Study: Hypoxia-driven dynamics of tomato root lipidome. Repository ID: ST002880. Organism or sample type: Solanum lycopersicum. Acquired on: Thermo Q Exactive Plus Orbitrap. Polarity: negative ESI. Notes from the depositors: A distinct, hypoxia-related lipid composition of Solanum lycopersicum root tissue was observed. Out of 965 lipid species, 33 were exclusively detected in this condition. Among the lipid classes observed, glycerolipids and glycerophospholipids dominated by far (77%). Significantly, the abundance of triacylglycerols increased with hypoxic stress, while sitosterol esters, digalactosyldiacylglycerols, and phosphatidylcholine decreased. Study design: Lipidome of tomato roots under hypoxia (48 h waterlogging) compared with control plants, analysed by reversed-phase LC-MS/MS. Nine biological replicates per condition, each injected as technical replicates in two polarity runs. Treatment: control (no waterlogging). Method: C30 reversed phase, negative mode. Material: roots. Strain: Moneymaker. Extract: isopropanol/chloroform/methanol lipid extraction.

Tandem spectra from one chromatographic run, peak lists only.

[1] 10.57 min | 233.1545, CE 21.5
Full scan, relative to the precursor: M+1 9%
233.1542; 100
159.0653; 2
97.0640; 1
83.0487; 2

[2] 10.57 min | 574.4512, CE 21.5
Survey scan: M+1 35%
574.4512; 100
447.2023; 1
410.9696; 1
383.0031; 1
322.9355; 1
222.8727; 1
207.1455; 1
202.8116; 1
157.1782; 1
88.0476; 1

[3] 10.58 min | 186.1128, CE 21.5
186.1127; 100
169.0860; 2
168.1021; 2
167.9366; 2
159.0162; 2
158.8917; 17
142.8973; 11
134.9782; 2
126.0989; 2
125.0959; 65
99.9239; 2
60.0288; 2

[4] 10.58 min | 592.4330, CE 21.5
592.4352; 67
546.3597; 25
503.0023; 3
456.4367; 3
367.3580; 15
334.2130; 7
333.2113; 7
265.2979; 3
258.2156; 83
258.1891; 4
257.2123; 100
257.1850; 4
248.2693; 3
188.7922; 3
164.0361; 31
163.0326; 95
77.9857; 2
52.0164; 3

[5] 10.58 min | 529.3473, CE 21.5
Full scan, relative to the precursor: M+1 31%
529.3465; 100
511.3388; 10
501.3520; 15
245.0753; 29
188.1901; 2
163.0325; 63
162.0248; 9
147.0551; 5
144.1372; 2
87.8863; 2

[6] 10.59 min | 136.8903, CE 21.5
136.8905; 100
120.6744; 2
103.8136; 2
95.3951; 2
93.0331; 26
71.1839; 3
71.1807; 4
71.1758; 5
64.3346; 2
62.3661; 2
54.3320; 2
51.8376; 2

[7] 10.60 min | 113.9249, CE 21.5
113.9249; 100
97.9299; 10
71.0724; 2
71.0686; 4
69.9976; 38
68.9943; 40
59.0487; 1

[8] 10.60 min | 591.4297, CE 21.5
591.4304; 37
545.3574; 10
333.2109; 10
257.2122; 100
163.0325; 50
70.9661; 3

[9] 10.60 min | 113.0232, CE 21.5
68.9943; 100

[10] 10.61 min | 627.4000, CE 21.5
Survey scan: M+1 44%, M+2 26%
289.2077; 4
289.1746; 100

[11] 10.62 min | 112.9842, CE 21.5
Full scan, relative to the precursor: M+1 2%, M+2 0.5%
112.9842; 9
68.9943; 100

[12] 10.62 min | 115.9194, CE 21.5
115.9194; 100
99.9243; 10

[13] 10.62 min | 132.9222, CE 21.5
132.9222; 20
116.9196; 5
115.9194; 100
100.9322; 9

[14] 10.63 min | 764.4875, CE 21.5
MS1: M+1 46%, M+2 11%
764.4875; 100
504.2763; 3
502.2583; 5
415.2245; 2
413.2106; 3
279.2646; 2
279.2330; 90
277.2174; 50
84.9456; 5

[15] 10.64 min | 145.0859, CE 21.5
145.0859; 3
116.9272; 5
116.9194; 9
115.9194; 100
101.9323; 6
101.0594; 5
100.9322; 65
99.9242; 7
83.0487; 4

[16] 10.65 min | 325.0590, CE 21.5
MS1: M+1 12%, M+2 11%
325.0588; 100
163.0324; 14
162.0247; 29
161.0176; 2
132.0761; 1
116.8483; 1

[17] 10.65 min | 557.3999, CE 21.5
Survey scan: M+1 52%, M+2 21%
557.3992; 100
529.3843; 2
424.0050; 1
381.2810; 5
351.0254; 1
203.2211; 1
166.9402; 1
163.0327; 4
112.9842; 2
90.9482; 1
68.9616; 19
61.9348; 5

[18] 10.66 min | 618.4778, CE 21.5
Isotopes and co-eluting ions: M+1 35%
618.4773; 100
380.3015; 1
350.2361; 1
303.1037; 1
133.8858; 1
68.9578; 1

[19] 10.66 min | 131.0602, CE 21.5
131.0604; 100
113.9248; 60
99.9244; 16
98.9379; 4
96.8983; 3
87.0436; 16
85.0645; 9
69.0328; 3
57.9755; 2

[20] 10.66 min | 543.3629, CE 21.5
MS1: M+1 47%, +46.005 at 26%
543.3624; 100
525.3533; 2
515.3682; 14
435.3484; 2
327.1639; 2
273.1080; 3
245.0743; 3
242.0022; 1
217.1493; 1
163.0325; 39
162.0255; 2
147.0554; 4
83.1029; 2
62.9922; 1

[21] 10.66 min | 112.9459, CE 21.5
68.9943; 100

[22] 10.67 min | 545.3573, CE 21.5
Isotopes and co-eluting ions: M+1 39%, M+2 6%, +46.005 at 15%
545.3582; 5
163.0325; 100

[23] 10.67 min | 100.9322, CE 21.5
100.9322; 100
70.9229; 1
70.9186; 1

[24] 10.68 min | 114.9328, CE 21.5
114.9327; 100
99.9243; 65
97.9299; 12
71.0487; 2
68.9942; 15

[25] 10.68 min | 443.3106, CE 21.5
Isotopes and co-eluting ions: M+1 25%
443.3099; 100
415.3153; 12
360.1505; 1
163.0324; 24
162.0265; 2
147.0550; 4
68.9962; 30

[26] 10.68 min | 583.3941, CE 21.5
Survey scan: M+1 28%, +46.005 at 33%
583.3938; 100
555.3959; 10
341.6985; 2
163.0327; 23
147.0552; 4
144.9220; 5
115.9916; 2
115.9195; 4
100.9326; 2

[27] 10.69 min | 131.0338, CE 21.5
131.0339; 10
113.9250; 100
99.9243; 31
87.0437; 35
85.0646; 9
68.9724; 3

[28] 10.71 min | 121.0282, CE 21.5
121.0282; 100
102.9292; 2
99.0414; 2
94.0283; 6
72.0926; 2

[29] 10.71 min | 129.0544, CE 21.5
129.0543; 10
125.9612; 9
101.0229; 17
99.9246; 44
85.0281; 38
69.9147; 100
53.9115; 8

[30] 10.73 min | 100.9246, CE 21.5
100.9632; 1
100.9322; 100
100.9246; 32
99.9243; 32

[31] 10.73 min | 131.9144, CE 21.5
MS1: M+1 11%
115.9194; 100
100.9323; 6
99.9242; 7

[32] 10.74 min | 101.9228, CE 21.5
101.9226; 63
99.9244; 100

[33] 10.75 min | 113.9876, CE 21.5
113.9876; 20
97.9299; 32
69.9976; 99
68.9942; 100
59.0485; 3

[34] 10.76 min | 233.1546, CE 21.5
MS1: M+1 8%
233.1542; 100
201.9399; 1
159.0653; 2
127.0380; 1
90.0175; 1
83.0487; 2
67.0580; 1

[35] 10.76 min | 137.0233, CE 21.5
137.0234; 100
108.0199; 10
93.0331; 89

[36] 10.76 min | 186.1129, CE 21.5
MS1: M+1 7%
186.1128; 100
169.0871; 2
158.8921; 22
142.8972; 13
125.0959; 62
111.8982; 2
59.0123; 2

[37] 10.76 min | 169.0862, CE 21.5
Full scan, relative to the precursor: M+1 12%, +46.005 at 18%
169.0860; 41
125.0959; 100
125.0594; 16
97.0645; 9
83.0488; 6
71.0487; 12

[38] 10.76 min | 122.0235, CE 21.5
122.0235; 100
115.8505; 4
94.0284; 29
57.0029; 4

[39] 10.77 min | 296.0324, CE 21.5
296.0322; 100
132.0860; 3
129.1536; 3
106.8489; 3
104.0538; 3
87.0398; 2
59.0425; 3

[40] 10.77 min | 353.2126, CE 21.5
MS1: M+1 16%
353.2123; 100
163.1132; 2
89.1211; 2
88.9393; 2

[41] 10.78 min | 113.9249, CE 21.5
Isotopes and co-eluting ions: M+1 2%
113.9249; 100
97.9298; 11
71.0706; 3
71.0664; 2
69.9976; 34
68.9942; 38
59.0487; 2
57.0331; 1

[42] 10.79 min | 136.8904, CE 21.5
136.8905; 100
121.8576; 2
93.0331; 27
71.0034; 4
70.9992; 5

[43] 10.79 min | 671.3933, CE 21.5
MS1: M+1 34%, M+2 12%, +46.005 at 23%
671.3884; 18
409.1603; 3
163.0326; 100
112.9842; 64
70.9159; 2
70.9122; 8
68.9941; 7

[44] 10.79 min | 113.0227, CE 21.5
68.9943; 100

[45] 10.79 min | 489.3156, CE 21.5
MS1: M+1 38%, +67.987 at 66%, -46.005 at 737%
443.3083; 100
219.1118; 24
160.6623; 10
97.2676; 39
80.8182; 10
69.6235; 10

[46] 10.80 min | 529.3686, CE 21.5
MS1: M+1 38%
529.3691; 100
354.2153; 1
288.8446; 1
247.8420; 1
163.0327; 2
139.9671; 2

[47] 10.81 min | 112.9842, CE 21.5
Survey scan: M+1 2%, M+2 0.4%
112.9843; 10
68.9943; 100

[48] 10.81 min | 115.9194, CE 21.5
115.9194; 100
99.9243; 11
70.5813; 1

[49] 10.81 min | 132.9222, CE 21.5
132.9222; 20
116.9195; 4
115.9194; 100
100.9322; 7

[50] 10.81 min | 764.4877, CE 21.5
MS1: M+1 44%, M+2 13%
764.4875; 100
504.2729; 3
502.2574; 4
486.2623; 2
484.2475; 2
415.2266; 3
413.2095; 3
279.2331; 89
277.2174; 64
168.0057; 2
84.9456; 5

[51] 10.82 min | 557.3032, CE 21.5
529.3843; 14
500.3346; 5
393.2806; 12
381.2803; 46
163.0326; 36
112.9842; 100
68.9942; 13
61.9348; 45
61.9316; 6

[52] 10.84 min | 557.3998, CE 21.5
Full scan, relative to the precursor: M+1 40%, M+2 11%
557.3989; 100
529.3817; 2
393.2816; 1
381.2804; 5
163.0327; 4
147.0548; 1
112.9843; 14
68.9943; 2
61.9349; 5
61.9316; 1

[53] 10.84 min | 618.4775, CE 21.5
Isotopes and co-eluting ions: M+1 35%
618.4774; 100
568.9265; 1
69.6404; 2
69.6361; 4
68.7215; 6

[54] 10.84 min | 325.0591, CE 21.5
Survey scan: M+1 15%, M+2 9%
325.0590; 100
281.7625; 1
175.8659; 2
164.0157; 1
163.0323; 13
162.0248; 28
161.0174; 2
88.9715; 1
51.9163; 1

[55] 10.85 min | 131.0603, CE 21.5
131.0604; 100
120.1045; 3
113.9249; 65
99.9245; 25
87.0435; 23
85.0646; 8

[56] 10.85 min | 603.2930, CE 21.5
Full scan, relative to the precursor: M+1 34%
557.3862; 15
182.1739; 8
158.9745; 100
156.0168; 9
115.9196; 40
100.9321; 26

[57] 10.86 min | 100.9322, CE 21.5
100.9322; 100
83.9293; 1
70.9208; 2

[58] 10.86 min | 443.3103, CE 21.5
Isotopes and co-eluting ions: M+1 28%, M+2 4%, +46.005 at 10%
443.3101; 100
415.3150; 14
381.3283; 1
163.0325; 26
162.0239; 2
147.0550; 4
70.8768; 2

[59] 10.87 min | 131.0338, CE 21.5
131.0337; 15
113.9248; 100
113.0232; 5
99.9245; 35
98.9376; 7
87.0435; 36
85.0645; 11
62.8895; 4

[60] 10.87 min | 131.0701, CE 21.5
131.0701; 24
117.9266; 4
113.9249; 100
113.0238; 4
99.9241; 32
87.0437; 36
85.0643; 12

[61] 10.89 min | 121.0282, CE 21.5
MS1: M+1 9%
121.0282; 100
94.0284; 7
54.0639; 2

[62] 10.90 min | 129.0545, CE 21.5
129.0542; 25
101.0225; 41
99.9243; 83
86.0591; 21
85.0280; 100

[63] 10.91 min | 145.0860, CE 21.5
116.9271; 4
116.9194; 11
115.9194; 100
101.9322; 8
101.0594; 2
100.9322; 72
99.9245; 7
99.0800; 2
83.0487; 3
70.8769; 3

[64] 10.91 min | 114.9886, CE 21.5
99.9243; 100
97.9299; 12
68.9943; 14

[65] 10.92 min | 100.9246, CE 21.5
101.0231; 1
100.9322; 100
100.9246; 31
100.8986; 1
99.9244; 33

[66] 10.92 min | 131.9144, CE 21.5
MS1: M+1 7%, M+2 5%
115.9194; 100
100.9321; 6
99.9244; 6

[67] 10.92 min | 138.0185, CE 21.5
138.0185; 100
108.0204; 9
94.0363; 3
70.9145; 11
70.9103; 5
58.0421; 2
51.0034; 2

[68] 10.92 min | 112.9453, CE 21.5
68.9943; 100

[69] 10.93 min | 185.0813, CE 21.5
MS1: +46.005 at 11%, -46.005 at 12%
185.0813; 57
167.0701; 6
156.8939; 100
141.0909; 67
140.8987; 53
138.8891; 5
125.0957; 14
117.9272; 7
92.0807; 6

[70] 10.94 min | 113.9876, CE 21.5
113.9875; 18
97.9298; 30
69.9976; 84
68.9942; 100
59.0487; 3

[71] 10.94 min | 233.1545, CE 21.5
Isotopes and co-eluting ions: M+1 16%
233.1541; 100
201.9409; 1
188.9414; 2
159.0650; 1
88.9898; 1
83.0485; 1
68.9817; 1

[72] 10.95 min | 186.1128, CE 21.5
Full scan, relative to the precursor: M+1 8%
186.1127; 100
158.8922; 23
142.8968; 15
125.0959; 70
116.9271; 3
99.9246; 3
59.0122; 2

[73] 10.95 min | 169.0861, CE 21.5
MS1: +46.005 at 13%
169.0859; 42
128.0857; 3
125.0958; 100
125.0596; 10
97.0645; 7
71.0486; 10

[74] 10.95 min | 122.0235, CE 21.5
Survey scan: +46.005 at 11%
122.0234; 100
94.0284; 33
89.5706; 4
70.5828; 28
70.5787; 10
